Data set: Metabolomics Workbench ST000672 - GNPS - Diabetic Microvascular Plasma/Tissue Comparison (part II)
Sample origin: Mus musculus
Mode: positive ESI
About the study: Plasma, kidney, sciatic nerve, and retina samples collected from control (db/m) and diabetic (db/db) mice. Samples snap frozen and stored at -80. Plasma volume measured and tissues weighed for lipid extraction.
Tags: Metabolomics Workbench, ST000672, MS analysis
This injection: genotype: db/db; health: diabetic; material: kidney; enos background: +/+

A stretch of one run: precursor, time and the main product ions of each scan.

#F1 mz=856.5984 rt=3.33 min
ProductMz;RelativeIntensity
838.5476;1000
820.5392;249
810.5281;136
798.5450;47
797.4301;67
715.5088;55
697.4977;62
679.4893;42
673.4455;53
184.0727;830

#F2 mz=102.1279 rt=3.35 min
ProductMz;RelativeIntensity
102.1300;1000
60.0850;296
60.0484;459

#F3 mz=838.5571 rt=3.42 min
ProductMz;RelativeIntensity
838.5511;1000
835.8754;8
820.5464;138
802.5234;18
779.4785;7
697.4990;25
679.4839;10
655.4846;6
184.0726;112

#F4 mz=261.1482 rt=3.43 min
ProductMz;RelativeIntensity
220.0562;47
201.0590;204
200.0579;181
160.0365;101
159.0331;212
158.9959;61
141.0441;57
141.0031;261
140.0032;151
99.9793;254
98.9759;1000
54.9905;59

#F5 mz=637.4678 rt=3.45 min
ProductMz;RelativeIntensity
637.4608;1000
635.4553;9
635.3664;17
629.4584;55
628.9493;129
619.3990;6
547.3177;12
535.4478;8
496.4029;54
496.3840;23
413.2632;26
413.2505;7
309.1892;9
280.3096;6
267.1843;14
243.1553;11
221.1408;28
185.0778;7
184.0720;40
177.1074;30
169.1951;9
155.1025;11
133.0844;55
89.0619;35
73.0346;7

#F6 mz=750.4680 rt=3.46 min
ProductMz;RelativeIntensity
750.4624;1000
732.4780;22
732.4531;14
691.3897;300
609.4545;14
567.3964;187

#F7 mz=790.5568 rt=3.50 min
ProductMz;RelativeIntensity
790.5529;1000
772.5440;320
184.0726;210

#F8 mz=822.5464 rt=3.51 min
ProductMz;RelativeIntensity
822.5417;1000
819.9108;6
805.5284;7
804.5314;81
788.5274;12
786.5103;10
763.4431;9
706.4506;7
681.5197;5
681.4934;7
676.4546;14
663.4853;12
662.4367;117
637.4800;34
633.5024;12
184.0728;123

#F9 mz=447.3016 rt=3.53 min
ProductMz;RelativeIntensity
447.3042;1000
430.2897;40
426.2935;90
412.2315;29
372.2159;37
364.1994;37
184.0735;733
157.1023;36
125.0022;57
86.1013;38

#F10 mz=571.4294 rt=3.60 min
ProductMz;RelativeIntensity
571.4255;1000
569.6493;21
563.4202;31
562.9096;287
554.3984;29
536.3954;16
511.2141;16
503.3202;46
428.2628;60
415.9637;14
413.2700;333
397.2353;24
353.2188;27
341.3437;43
265.1582;14
221.1416;16
199.1240;23
177.1124;39
165.0891;16
155.0978;15
133.0858;92
97.0996;14
89.0602;50
85.1041;16

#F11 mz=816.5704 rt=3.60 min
ProductMz;RelativeIntensity
798.5411;1000
780.5093;184
675.5098;262
657.5021;282
639.4932;122
613.4835;65
341.3040;63
184.0734;415

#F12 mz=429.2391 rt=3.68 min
ProductMz;RelativeIntensity
429.2401;1000
412.3815;9
411.3475;31
411.2516;25
369.2865;6
366.3590;8
355.2428;6
332.2243;8
325.0215;12
271.1626;7
255.1160;5
185.0776;14
184.0738;108
166.0650;6
165.0887;16
132.1365;7
125.0017;21
88.1135;12

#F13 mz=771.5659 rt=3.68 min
ProductMz;RelativeIntensity
753.4864;443
753.4110;46
735.4769;69
630.4819;286
612.4666;280
586.4871;64
492.3676;43
413.2667;1000
390.2396;40
381.2992;46
313.2729;52
184.0720;88

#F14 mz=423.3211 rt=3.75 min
ProductMz;RelativeIntensity
423.3252;1000
363.2694;23
363.2527;40
184.0724;112
124.9988;33
88.1139;50
86.0968;11
59.0630;14
56.9678;14

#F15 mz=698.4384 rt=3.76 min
ProductMz;RelativeIntensity
698.4330;1000
680.4290;192
680.3835;32
557.4178;648
341.3032;84

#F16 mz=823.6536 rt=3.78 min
ProductMz;RelativeIntensity
823.6519;207
806.4562;44
805.5193;1000
787.5037;197
764.4433;42
711.4666;58
697.4381;69
682.5092;142
664.4967;774
663.4916;44
651.4357;81
638.4858;46
423.3246;265
185.0773;61
184.0730;464

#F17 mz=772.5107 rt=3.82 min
ProductMz;RelativeIntensity
772.5082;1000
754.4958;394
736.4865;103
631.4907;107
613.4800;437
313.2733;47
184.0729;38

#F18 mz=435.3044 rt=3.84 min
ProductMz;RelativeIntensity
435.3075;1000
417.3364;99
405.2811;102
392.2828;29
375.2777;47
352.1877;41
332.2201;53
240.1098;45
184.0726;696
135.0858;34
125.0019;40
124.9973;40
123.0846;32
100.1126;301
86.1032;134

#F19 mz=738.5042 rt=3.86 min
ProductMz;RelativeIntensity
738.4952;1000
721.4763;8
720.4722;18
680.4412;7
597.4478;129
579.4332;6
413.2729;7
348.3314;8
331.3265;6
313.2755;14
184.0741;130

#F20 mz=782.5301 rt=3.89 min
ProductMz;RelativeIntensity
782.5277;1000
764.5151;563
746.4772;26
641.4890;47
597.4916;37
184.0721;207

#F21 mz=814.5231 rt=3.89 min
ProductMz;RelativeIntensity
814.5346;1000
796.5309;167
780.5477;33
778.4974;51
714.4659;13
673.4999;200
655.4882;79
637.4774;31
517.3844;8
341.3042;39
315.1948;9
184.0730;121

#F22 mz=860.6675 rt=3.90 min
ProductMz;RelativeIntensity
842.5635;138
801.4616;1000
772.4446;92
677.4705;708
184.0730;104

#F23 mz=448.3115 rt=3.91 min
ProductMz;RelativeIntensity
448.3089;1000
431.1915;104
372.1373;96
349.3433;93
203.1219;95
184.0730;863
166.0612;43
131.0862;57
124.9935;74

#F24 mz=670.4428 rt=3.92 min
ProductMz;RelativeIntensity
670.4421;1000
668.3762;9
652.4233;24
652.3848;9
610.3702;8
529.4156;117
392.2893;55
359.1235;15
312.3284;8
307.3024;25
294.3135;17
279.1582;190
279.1001;8
205.1230;20
187.1095;20
184.0742;11
163.1114;36
147.0794;18
145.0997;11
121.0659;11

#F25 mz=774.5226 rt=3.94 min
ProductMz;RelativeIntensity
774.5146;1000
756.5128;254
740.5189;116
738.5131;17
738.4871;18
715.4319;50
656.4180;23
633.5012;45
615.4876;114
591.4347;32
533.4206;17
184.0729;130

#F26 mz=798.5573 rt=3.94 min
ProductMz;RelativeIntensity
780.5252;1000
764.5167;314
762.5007;112
657.5045;181
639.4953;326
391.2832;678
279.1602;65
184.0728;360
167.0336;43
149.0229;170

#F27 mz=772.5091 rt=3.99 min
ProductMz;RelativeIntensity
772.5106;1000
755.5835;14
754.5005;317
738.5012;21
736.4874;76
654.4102;64
631.4898;195
613.4791;335
597.4837;23
595.4684;21
531.4017;41
491.3705;15
313.2735;53
184.0732;40

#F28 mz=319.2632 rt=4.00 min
ProductMz;RelativeIntensity
287.2431;289
259.1971;412
245.2317;401
236.1677;655
214.9577;1000
203.1696;122
203.1374;365
194.1328;119
157.0974;748
149.1298;104
149.0746;104
145.1051;103
133.1033;394
109.0655;267
107.0839;353
93.0718;164
88.1151;560
81.0722;302
79.0530;228
59.0633;197

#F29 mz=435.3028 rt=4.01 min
ProductMz;RelativeIntensity
435.3022;1000
414.2750;32
388.2380;41
367.2751;89
314.2057;43
313.2883;27
313.2727;31
232.1678;66
220.1682;26
184.0732;567
166.0581;51
124.9991;37
86.0983;30

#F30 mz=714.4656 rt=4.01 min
ProductMz;RelativeIntensity
714.4554;1000
696.4237;112
573.4418;462
520.5140;23
341.2990;20
313.2745;39
184.0748;30

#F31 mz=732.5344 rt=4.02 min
ProductMz;RelativeIntensity
732.5239;1000
714.4976;262
714.4658;209
714.4376;119
698.4742;616
696.4923;53
696.4548;88
614.3823;83
591.4732;68
573.4493;322
557.4561;377
555.4532;38
555.4263;102
547.3305;37
492.2805;46
492.2627;46
491.3836;102
491.3619;52
411.3071;70
391.2750;37
376.1514;47
367.2939;46
351.2516;88
313.2731;248
227.2052;30
203.1798;42
201.1658;38
184.0724;170

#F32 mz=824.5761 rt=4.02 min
ProductMz;RelativeIntensity
824.5701;1000
806.5600;210
790.5372;14
788.5333;10
665.5018;14
639.4975;15
601.5157;9
184.0732;178

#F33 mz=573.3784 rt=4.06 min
ProductMz;RelativeIntensity
184.0777;212
59.0708;360
59.0623;1000

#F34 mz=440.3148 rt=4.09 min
ProductMz;RelativeIntensity
440.3139;1000
423.3959;61
423.3770;90
423.3486;52
422.3553;30
419.2880;26
412.2452;84
405.3722;57
184.0725;632
166.0610;35
124.9991;60
86.0949;29

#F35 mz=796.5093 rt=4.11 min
ProductMz;RelativeIntensity
778.5107;1000
762.5076;84
760.4853;128
737.4653;62
655.4843;578
640.3936;43
637.4788;351
621.4821;57
619.4680;41
613.4707;50
517.3879;47
477.3541;51
341.3032;41
184.0727;451

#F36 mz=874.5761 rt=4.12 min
ProductMz;RelativeIntensity
874.5718;1000
856.5615;116
840.5684;12
838.5458;13
822.5618;9
816.5671;10
815.4436;37
756.4761;69
746.4543;19
691.4583;17
674.4356;7
633.4330;6
506.3579;20
184.0732;127

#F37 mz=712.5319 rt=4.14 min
ProductMz;RelativeIntensity
712.5302;836
518.4915;1000
500.4809;87
280.2635;55
262.2512;451

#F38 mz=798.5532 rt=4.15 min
ProductMz;RelativeIntensity
780.5236;845
764.5173;149
762.5038;130
680.4277;78
657.5026;248
639.4951;507
613.4843;72
557.4174;55
407.2404;48
391.2837;1000
341.3052;49
339.2893;50
279.1585;97
261.1475;40
184.0729;270
167.0339;70
149.0237;221

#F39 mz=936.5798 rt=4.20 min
ProductMz;RelativeIntensity
919.5461;93
919.5170;54
918.5947;50
918.5275;52
901.5399;310
885.5484;296
885.5111;52
883.5358;113
878.5676;92
878.5346;45
877.5191;71
877.4722;155
876.4839;184
876.4321;52
849.5433;60
801.4515;150
699.3478;62
659.5190;48
641.5057;1000
625.5187;718
623.4974;192
583.3038;43
559.4362;564
541.4215;97
439.3432;149
341.3052;421
184.0745;58

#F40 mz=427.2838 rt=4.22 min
ProductMz;RelativeIntensity
410.4045;105
371.2512;1000
356.7725;490
315.1974;276
315.1810;369
308.2893;365
246.1481;163
203.0651;296
184.0757;634
100.1112;156
60.0914;121
57.0775;59

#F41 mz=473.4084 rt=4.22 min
ProductMz;RelativeIntensity
473.4114;391
415.2581;88
414.2549;88
413.2641;1000
316.1888;170
184.0655;76
59.0649;91

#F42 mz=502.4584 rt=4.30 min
ProductMz;RelativeIntensity
502.4607;558
485.2961;299
484.3902;199
484.3498;199
361.2716;344
111.0934;119
88.1134;1000
88.0773;64

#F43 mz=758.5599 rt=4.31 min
ProductMz;RelativeIntensity
756.0850;54
749.4316;42
740.5169;1000
724.4852;109
722.4948;103
617.5161;90
617.4827;407
599.5059;166
599.4680;229
583.4617;80
414.2706;110
413.2676;83
367.3202;48
341.3049;202
259.1668;44
184.0725;847

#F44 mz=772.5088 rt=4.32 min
ProductMz;RelativeIntensity
770.0983;50
754.4958;884
738.4902;48
736.4929;178
711.4504;42
631.4860;358
614.3805;133
613.4824;924
595.4633;93
491.3719;101
477.3500;48
451.3421;85
367.2826;71
313.2726;216
184.0731;1000

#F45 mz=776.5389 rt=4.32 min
ProductMz;RelativeIntensity
776.5302;1000
758.5452;506
758.4778;26
742.5369;32
740.5204;24
635.4701;50
617.5106;274
184.0731;94

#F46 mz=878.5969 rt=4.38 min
ProductMz;RelativeIntensity
832.4770;58
820.5460;1000
819.4731;95
791.5560;145
773.5518;52
184.0738;152

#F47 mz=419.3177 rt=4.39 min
ProductMz;RelativeIntensity
410.7719;605
401.7935;125
401.7747;62
396.7839;53
341.7136;49
275.1776;59
184.0743;1000
166.0637;46
149.0257;202
127.1455;108
125.0014;87
60.0817;48
57.0726;40

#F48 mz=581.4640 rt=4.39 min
ProductMz;RelativeIntensity
563.4554;50
563.4236;301
563.3888;40
440.3492;89
439.3347;45
384.3714;1000
383.3663;257
185.0770;202
184.0722;411
161.1320;58
125.0023;53
104.1097;87

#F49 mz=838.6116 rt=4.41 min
ProductMz;RelativeIntensity
820.5428;1000
804.5494;638
802.5335;184
792.5134;188
184.0737;518

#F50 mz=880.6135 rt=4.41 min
ProductMz;RelativeIntensity
863.5460;64
863.5027;92
862.5529;1000
844.5359;116
822.5563;975
821.5392;44
821.4851;280
821.4487;52
820.5470;297
820.4860;118
804.5505;512
802.5355;193
793.5663;40
736.4445;44
733.3982;63
697.4946;260
677.3821;93
650.5182;222
624.5103;103
623.5034;51
184.0733;664
166.0648;41

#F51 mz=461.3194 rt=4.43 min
ProductMz;RelativeIntensity
461.3177;1000
443.3882;51
443.3513;511
443.3184;25
425.3353;75
412.2660;147
401.3438;73
372.2068;93
231.1330;55
202.1194;69
184.0739;628
177.0556;222
165.0850;47
149.0603;155
125.0178;27
124.9965;41
77.0377;32
